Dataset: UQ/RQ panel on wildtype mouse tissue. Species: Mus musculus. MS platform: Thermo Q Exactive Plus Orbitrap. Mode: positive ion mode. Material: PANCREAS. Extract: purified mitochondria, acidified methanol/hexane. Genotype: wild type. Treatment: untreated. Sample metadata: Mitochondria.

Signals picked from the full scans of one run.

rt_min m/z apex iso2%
7.62 939.703 2.5e4 -
7.64 679.484 3.6e4 -
7.64 730.563 2.8e4 -
7.64 787.609 2.1e4 -
7.65 832.651 2.4e4 -
7.67 631.625 2.8e4 -
7.67 649.441 2.1e4 -
7.68 879.629 2.6e4 -
7.68 940.710 2.2e4 -
7.69 878.817 5.1e4 -
7.70 686.411 3.9e4 -
7.70 669.427 2.7e4 -
7.71 792.567 2.5e4 -
7.71 774.583 2.1e4 -
7.72 658.510 3.3e4 -
7.72 879.820 2.5e4 -
7.72 638.606 2.3e4 -
7.75 872.722 8.2e4 -
7.75 913.702 3.5e4 58
7.76 626.668 3.8e4 -
7.76 776.581 2.4e4 -
7.82 893.692 2.1e4 -
7.84 753.514 2.7e4 -
7.84 686.530 2.1e4 -
7.84 896.720 2.1e4 -
7.85 824.776 3.9e4 -
7.85 829.734 3.0e4 -
7.86 638.614 2.4e4 -
7.86 811.582 2.3e4 -
7.86 614.490 2.1e4 -
7.88 845.710 2.3e4 -
7.95 610.612 7.6e4 -
7.95 811.575 2.4e4 -
8.01 686.411 3.4e4 -
8.01 832.655 2.1e4 -
8.01 921.722 2.4e4 -
8.02 638.621 2.5e4 -
8.03 811.582 2.4e4 -
8.04 919.716 2.5e4 -
8.04 836.586 2.2e4 -
8.04 835.578 2.6e4 -
8.05 832.652 2.3e4 -
8.05 863.622 2.3e4 -
8.05 774.445 2.2e4 -
8.05 643.369 2.2e4 -
8.05 638.642 2.5e4 -
8.06 879.614 2.6e4 -
8.06 832.668 2.1e4 -
8.07 645.501 2.3e4 -
8.08 921.726 2.9e4 -
8.08 896.728 2.6e4 -
8.08 686.412 4.0e4 -
8.08 793.593 2.1e4 -
8.09 790.577 2.1e4 -
8.09 631.627 2.6e4 -
8.10 611.613 3.2e4 -
8.11 686.404 3.7e4 -
8.12 748.547 2.5e4 -
8.13 832.668 2.2e4 -
8.14 686.415 3.6e4 -
8.14 686.544 2.2e4 -
8.15 638.619 2.5e4 -
8.16 730.544 2.2e4 -
8.16 635.460 2.9e4 -
8.16 701.405 2.1e4 -
8.16 686.413 3.7e4 -
8.16 744.575 2.3e4 -
8.18 723.506 3.0e4 -
8.18 785.588 2.4e4 -
8.19 661.504 2.3e4 -
8.19 638.618 3.4e4 -
8.19 614.484 3.3e4 -
8.19 748.550 2.2e4 -
8.19 642.507 2.6e4 -
8.21 832.669 2.2e4 -
8.22 682.488 2.3e4 -
8.22 638.643 2.6e4 -
8.22 836.585 2.1e4 -
8.22 611.614 3.3e4 -
8.22 631.553 2.1e4 -
8.22 903.833 2.6e4 -
8.23 690.526 2.1e4 -
8.24 730.562 2.7e4 -
8.25 811.583 2.6e4 -
8.25 877.811 2.9e4 -
8.26 686.411 4.0e4 -
8.26 811.591 2.1e4 -
8.27 686.544 2.7e4 -
8.27 601.466 2.2e4 -
8.28 832.657 2.2e4 -
8.30 787.610 2.3e4 -
8.30 631.538 2.3e4 -
8.32 686.414 3.9e4 -
8.32 642.511 3.2e4 -
8.33 759.576 2.7e4 -
8.33 792.568 2.8e4 -
8.33 730.550 2.5e4 -
8.33 851.789 2.0e4 -
8.33 785.588 2.4e4 -
8.33 629.502 2.1e4 -
8.33 689.529 2.0e4 -
8.34 893.700 3.1e4 -
8.34 631.537 2.6e4 -
8.34 907.640 2.1e4 -
8.34 701.411 2.3e4 -
8.34 832.664 2.5e4 -
8.35 793.592 2.2e4 -
8.37 793.588 2.2e4 -
8.37 806.569 2.2e4 -
8.37 610.610 6.9e4 -
8.37 927.188 2.1e4 -
8.37 836.588 2.3e4 -
8.38 910.259 6.5e4 -
8.38 787.603 2.1e4 -
8.38 731.493 2.1e4 -
8.38 911.259 2.8e4 -
8.39 686.398 3.5e4 -
8.39 921.729 2.8e4 -
8.40 808.578 2.1e4 -
8.41 669.429 2.7e4 -
8.43 832.669 2.4e4 -
8.44 790.585 2.1e4 -
8.44 730.554 2.3e4 -
8.45 792.563 2.2e4 -
8.45 744.574 2.1e4 -
8.45 789.626 2.1e4 -
8.45 774.443 2.3e4 -
8.45 694.633 2.3e4 -
8.45 854.582 2.1e4 -
8.47 645.503 2.1e4 -
8.47 639.605 2.6e4 -
8.47 921.732 2.5e4 -
8.48 730.563 2.5e4 -
8.48 639.616 2.5e4 -
8.50 639.606 3.2e4 -
8.50 631.538 2.7e4 -
8.50 835.574 2.6e4 -
8.50 863.618 2.4e4 -
8.50 701.411 2.0e4 -
8.50 686.411 4.3e4 -
8.50 925.771 3.6e4 -
8.50 611.606 3.3e4 -
8.50 761.590 2.2e4 -
8.50 682.488 2.3e4 -
8.51 610.610 5.7e4 -
8.51 642.505 2.6e4 -
8.51 730.549 2.6e4 -
8.51 909.815 2.2e4 -
8.51 808.575 2.1e4 -
8.52 611.615 2.7e4 -
8.52 919.712 2.1e4 -
8.52 787.609 2.4e4 -
8.53 697.654 5.6e4 -
8.53 811.582 2.7e4 -
8.53 832.666 2.6e4 -
8.54 666.637 6.5e4 -
8.54 638.602 7.3e4 -
8.54 880.627 2.8e4 -
8.54 748.548 2.6e4 -
8.54 835.579 2.2e4 -
8.54 682.635 2.1e4 -
8.55 890.819 2.2e4 -
8.56 879.627 3.7e4 -
8.56 611.606 3.0e4 -
8.56 730.563 2.6e4 -
8.56 792.565 2.2e4 -
8.56 673.532 2.1e4 -
8.56 667.641 3.5e4 -
8.57 897.730 2.3e4 -
8.57 686.419 3.1e4 -
8.57 774.588 2.1e4 -
8.57 751.537 2.1e4 -
8.57 883.783 5.1e4 -
8.57 880.802 2.1e4 -
8.58 941.729 2.4e4 -
8.59 896.724 2.5e4 -
8.60 884.793 3.3e4 -
8.60 730.564 2.8e4 -
8.61 899.752 6.0e4 -
8.62 934.884 2.2e4 -
8.63 635.464 3.3e4 -
8.63 601.468 2.4e4 -
8.63 767.535 2.4e4 -
8.63 832.669 2.3e4 -
8.63 901.754 2.1e4 -
8.63 631.537 2.4e4 -
8.63 880.634 2.3e4 -
8.63 793.590 2.3e4 -
8.63 746.566 2.1e4 -
8.64 686.412 4.8e4 -
8.64 611.614 3.1e4 -
8.64 713.445 2.5e4 -
8.64 836.585 2.3e4 -
8.64 806.569 2.2e4 -
8.64 832.654 2.6e4 -
8.64 792.575 2.1e4 -
8.64 638.616 4.6e4 -
8.66 897.727 2.3e4 -
8.66 686.545 2.3e4 -
8.66 639.616 2.2e4 -
8.66 750.529 2.3e4 -
8.66 890.821 2.1e4 -
8.67 817.455 3.3e4 -
8.67 730.553 2.4e4 -
8.68 792.567 2.5e4 -
8.69 957.874 4.0e4 -
8.69 834.591 2.1e4 -
8.70 701.409 5.5e4 -
8.71 787.608 2.4e4 -
8.72 614.483 3.0e4 -
8.72 761.591 2.4e4 -
8.73 832.669 2.2e4 -
8.73 880.821 3.0e4 -
8.73 780.550 3.0e4 -
8.74 956.869 5.9e4 -
8.74 792.576 2.5e4 -
8.74 921.724 2.7e4 -
8.75 789.627 2.2e4 -
8.75 899.757 2.4e4 -
8.75 614.490 2.2e4 -
8.76 879.822 7.7e4 -
8.76 836.587 2.3e4 -
8.76 610.612 7.6e4 -
8.77 686.411 4.2e4 -
8.77 631.538 2.2e4 -
8.77 893.698 2.5e4 -
8.77 835.578 2.4e4 -
8.77 863.623 2.2e4 -
8.77 761.591 2.3e4 -
8.77 920.704 2.1e4 -
8.79 611.614 3.1e4 -
8.80 792.564 2.2e4 -
8.80 631.538 2.6e4 -
8.80 713.448 2.3e4 -
8.80 645.501 2.4e4 -
8.81 601.469 2.2e4 -
8.81 835.577 2.1e4 -
8.81 793.601 2.3e4 -
8.82 792.573 2.4e4 -
8.84 958.882 6.8e4 -
8.85 811.583 2.6e4 -
8.85 682.485 2.1e4 -
8.85 767.529 2.1e4 -
8.86 639.616 2.3e4 -
8.86 834.594 2.2e4 -
8.87 959.887 4.7e4 -
8.88 806.569 2.4e4 -
8.89 811.579 2.3e4 -
8.89 730.563 2.6e4 -
8.90 780.551 2.8e4 -
8.90 933.869 7.6e4 -
8.90 835.579 2.5e4 -
8.92 701.410 2.9e4 -
8.92 908.849 2.3e4 -
8.92 614.490 2.2e4 -
8.94 918.855 3.3e4 -
8.94 785.589 2.4e4 -
8.94 686.543 2.5e4 -
8.94 793.597 2.2e4 -
8.94 601.468 2.1e4 -
8.95 686.414 4.1e4 -
8.95 661.505 2.8e4 -
8.95 811.587 2.7e4 -
8.95 921.721 2.5e4 -
8.95 893.696 2.4e4 -
8.95 713.444 2.4e4 -
8.95 934.879 6.3e4 -
8.95 753.513 2.5e4 -
8.95 792.569 2.4e4 -
8.95 641.590 2.1e4 -
8.97 880.627 2.2e4 -
8.97 832.666 2.1e4 -
8.98 880.617 2.1e4 -
8.98 767.536 2.1e4 -
8.99 905.842 2.4e4 -
9.00 808.578 2.1e4 -
9.02 811.575 2.2e4 -
9.02 767.532 2.3e4 -
9.02 920.871 2.1e4 -
9.03 960.897 3.8e4 -
9.03 701.408 2.5e4 -
9.03 806.569 2.2e4 -
9.04 686.533 2.3e4 -
9.05 682.487 2.5e4 -
9.06 787.610 2.3e4 -
9.06 793.587 2.2e4 -
9.07 701.401 3.6e4 -
9.08 767.541 2.2e4 -
9.08 776.574 2.2e4 -
9.09 701.409 3.1e4 -
9.09 730.563 2.5e4 -
9.09 961.905 2.3e4 -
9.10 832.635 2.1e4 -
9.10 610.614 6.8e4 -
9.10 753.512 2.6e4 -
9.10 793.598 2.1e4 -
9.10 893.697 2.4e4 -
9.10 631.537 2.4e4 -
9.11 935.884 3.5e4 -
9.12 713.444 2.2e4 -
9.13 686.542 2.5e4 -
9.14 610.626 7.3e4 -
9.14 614.484 3.4e4 -
9.14 920.874 2.1e4 -
9.14 892.837 2.9e4 -
9.14 962.914 2.3e4 -
9.15 780.552 3.0e4 -
9.15 610.613 6.5e4 -
9.15 649.441 2.2e4 -
9.16 610.627 6.9e4 -
9.18 614.491 2.3e4 -
9.18 835.578 2.7e4 -
9.18 776.580 2.3e4 -
9.18 880.623 2.2e4 -
9.19 792.569 2.5e4 -
9.19 611.617 3.3e4 -
9.19 879.611 2.7e4 -
9.19 893.703 2.1e4 -
9.19 605.417 2.1e4 -
9.20 631.554 2.5e4 -
9.22 759.576 2.7e4 -
9.22 686.535 2.2e4 -
9.22 774.580 2.1e4 -
9.23 748.549 2.7e4 -
9.24 610.626 6.6e4 -
9.26 792.573 2.5e4 -
9.26 730.552 2.1e4 -
9.27 879.623 2.9e4 41
9.27 793.595 2.6e4 -
9.27 836.582 2.1e4 -
9.27 601.467 2.2e4 -
9.28 638.641 2.9e4 -
9.28 753.516 2.4e4 -
9.29 788.895 2.6e4 -
9.30 610.626 6.2e4 -
9.30 641.591 2.2e4 -
9.30 762.576 2.1e4 -
9.31 642.512 3.4e4 -
9.32 897.732 2.7e4 -
9.32 686.543 2.5e4 -
9.32 896.722 2.4e4 -
9.32 776.580 2.4e4 -
9.32 643.370 2.4e4 -
9.32 753.508 2.2e4 -
9.32 869.707 2.2e4 -
9.32 610.613 7.1e4 -
9.32 686.413 4.7e4 -
9.32 817.455 4.1e4 -
9.32 730.423 3.9e4 -
9.32 792.568 2.5e4 -
9.32 836.586 2.3e4 -
9.32 919.707 2.3e4 -
9.33 835.584 2.1e4 -
9.34 879.614 2.5e4 -
9.34 661.506 2.3e4 -
9.34 730.562 2.5e4 -
9.35 666.634 3.2e4 -
9.35 614.484 3.0e4 -
9.36 806.570 2.3e4 -
9.36 633.646 3.8e4 -
9.37 893.700 2.6e4 -
9.37 737.551 3.4e4 -
9.37 834.593 2.1e4 -
9.39 666.635 3.1e4 -
9.39 832.628 2.2e4 -
9.40 610.625 6.8e4 -
9.40 774.445 2.3e4 -
9.40 686.415 3.7e4 -
9.40 767.534 2.3e4 -
9.40 686.424 3.1e4 -
9.41 879.620 2.9e4 -
9.42 661.501 2.1e4 -
9.42 610.625 6.5e4 -
9.42 686.544 2.5e4 -
9.44 835.578 3.1e4 -
9.44 897.728 2.5e4 -
9.44 645.503 2.3e4 -
9.44 669.429 3.0e4 -
9.44 631.539 2.8e4 -
9.44 921.725 2.8e4 -
9.44 919.714 2.6e4 -
9.44 896.729 2.3e4 -
9.45 686.532 2.1e4 -
9.45 880.621 2.2e4 -
9.47 785.588 2.2e4 -
9.47 753.513 2.8e4 -
9.47 793.599 2.4e4 -
9.47 713.444 2.3e4 -
9.48 896.720 2.4e4 -
9.48 744.576 2.2e4 -
9.48 686.415 3.7e4 -
9.48 631.553 2.3e4 -
9.50 792.575 2.4e4 -
9.51 753.514 2.5e4 -
9.53 610.626 6.2e4 -
9.55 792.574 2.2e4 -
9.55 645.501 2.1e4 -
9.55 610.613 6.6e4 -
9.55 638.640 2.5e4 -
9.55 690.526 2.1e4 -
